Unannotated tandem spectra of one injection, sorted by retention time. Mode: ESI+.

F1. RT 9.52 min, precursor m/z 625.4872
202.1483	66
213.1093	52
274.1724	74
295.1852	51
315.1599	73
345.2231	52
411.3710	77
425.2709	53
608.5231	60
622.4934	100
622.5875	69
623.4633	53
623.4915	66
623.7950	54

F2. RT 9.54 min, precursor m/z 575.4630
154.0733	78
261.0174	50
262.2433	67
263.0792	63
291.1513	56
321.2214	71
335.1000	49
337.1022	86
365.1169	58
365.1451	100
379.1069	69
505.4377	54
573.4080	55
573.4562	59

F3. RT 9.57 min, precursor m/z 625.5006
165.1298	3
213.1218	3
317.1902	3
372.2441	3
411.3454	3
551.4932	3
597.9556	3
607.4756	3
611.4925	3
622.4651	3
623.0679	3
623.4773	6
623.5395	3
625.4965	100

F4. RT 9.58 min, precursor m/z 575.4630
227.1995	47
228.2095	35
261.1197	70
275.1976	30
319.2186	100
328.3182	35
337.1068	44
365.1258	47
365.1535	35
366.1514	42
378.2384	30
399.2475	40
509.3709	37
573.4466	42

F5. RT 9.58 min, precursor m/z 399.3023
174.9862	22
209.1620	25
227.1894	11
258.2135	6
282.8887	4
397.1877	15
399.3069	100

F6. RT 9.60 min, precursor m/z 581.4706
151.0710	4
161.1372	5
263.2355	5
282.2711	5
299.2571	8
337.0280	4
411.3589	3
420.3807	4
562.4724	5
562.5429	4
578.5117	4
579.4601	5
579.5077	4
581.4766	100

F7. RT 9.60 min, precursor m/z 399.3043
97.0635	18
109.0640	23
109.0873	21
126.0348	18
161.0927	24
165.1240	14
173.1003	18
213.1654	20
229.2053	24
380.2484	19
381.3691	12
397.3212	15
397.3864	16
399.3053	100

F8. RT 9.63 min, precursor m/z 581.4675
125.0954	6
163.1198	5
189.1224	12
196.0967	6
295.9608	5
395.3680	14
396.3592	6
411.3398	6
411.3710	10
412.3620	6
563.4975	5
577.4488	5
579.4004	7
581.4757	100

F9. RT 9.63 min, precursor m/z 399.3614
107.0897	59
109.0710	98
135.1148	100
163.0763	64
165.1202	48
205.1647	64
215.1918	57
227.1895	84
240.2426	65

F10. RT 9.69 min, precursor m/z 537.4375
190.1206	8
225.1662	9
257.2033	7
337.0941	6
346.9355	3
364.2775	5
365.1385	5
426.7852	3
507.8123	6
518.4650	5
522.4355	7
537.4454	100

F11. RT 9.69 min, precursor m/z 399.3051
287.2780	42
299.1744	100
355.2729	26
397.3087	95

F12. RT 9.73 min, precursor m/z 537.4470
156.0759	8
211.1914	7
255.1193	12
264.2689	8
269.8077	6
283.1261	6
337.7487	7
489.7785	13
489.8044	9
490.7885	7
497.8976	9
534.4927	9
537.4533	100

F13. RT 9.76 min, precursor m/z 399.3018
185.0000	21
261.1417	29
279.2213	26
338.3517	18
395.3838	12
399.3014	100

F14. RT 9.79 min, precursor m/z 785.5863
97.1054	6
107.0842	5
297.2873	5
299.2238	5
337.1338	5
445.2120	6
503.3290	5
513.3988	5
575.4719	5
781.6490	5
782.6169	7
783.5126	10
783.5894	21
785.5859	100

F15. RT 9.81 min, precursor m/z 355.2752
107.9663	75
186.2001	49
222.0546	19
295.1950	70
353.1745	28
353.2401	40
353.2687	60
353.3586	100

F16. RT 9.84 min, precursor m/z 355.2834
152.9517	3
176.9899	7
355.2838	100

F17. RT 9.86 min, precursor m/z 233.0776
208.9194	4
233.0812	100

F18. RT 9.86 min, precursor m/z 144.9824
103.9607	15
105.9551	17
116.9654	19
121.9437	23
121.9665	91
122.9583	12
144.9808	100

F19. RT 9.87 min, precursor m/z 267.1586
150.1333	69
249.1431	100
265.1265	32

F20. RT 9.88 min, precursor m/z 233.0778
135.9436	4
176.2454	3
221.1861	3
228.5962	4
233.0780	100

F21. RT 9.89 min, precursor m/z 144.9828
103.9458	12
121.9665	100
122.9734	8
132.9738	11

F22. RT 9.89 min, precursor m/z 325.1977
206.8923	62
267.1589	91
278.7165	40
305.1210	89
316.2433	24
323.1177	100
323.1595	33

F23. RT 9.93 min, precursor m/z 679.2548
226.9506	4
337.1017	52
338.0977	14
365.0140	5
365.1319	100
366.0969	5
366.1393	24
367.1255	4
472.9024	5

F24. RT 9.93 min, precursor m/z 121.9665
103.9533	11
121.9656	100

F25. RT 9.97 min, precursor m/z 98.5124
81.9377	28
87.0067	17
89.5059	71
90.5082	36
90.9469	43
96.4317	15
98.5130	100

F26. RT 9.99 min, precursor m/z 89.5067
77.9939	8
87.0049	100
87.9944	5

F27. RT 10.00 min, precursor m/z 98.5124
87.0044	61
87.5043	23
90.9256	21
96.0116	41
98.5106	100

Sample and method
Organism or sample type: Homo sapiens
MS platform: maXis
Preparation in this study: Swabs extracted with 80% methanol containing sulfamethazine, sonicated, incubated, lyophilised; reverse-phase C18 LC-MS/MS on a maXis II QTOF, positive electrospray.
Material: skin swab
Clinical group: deceased
Extract: 80% methanol
Treatment: decomposition of donor body outdoors
Method: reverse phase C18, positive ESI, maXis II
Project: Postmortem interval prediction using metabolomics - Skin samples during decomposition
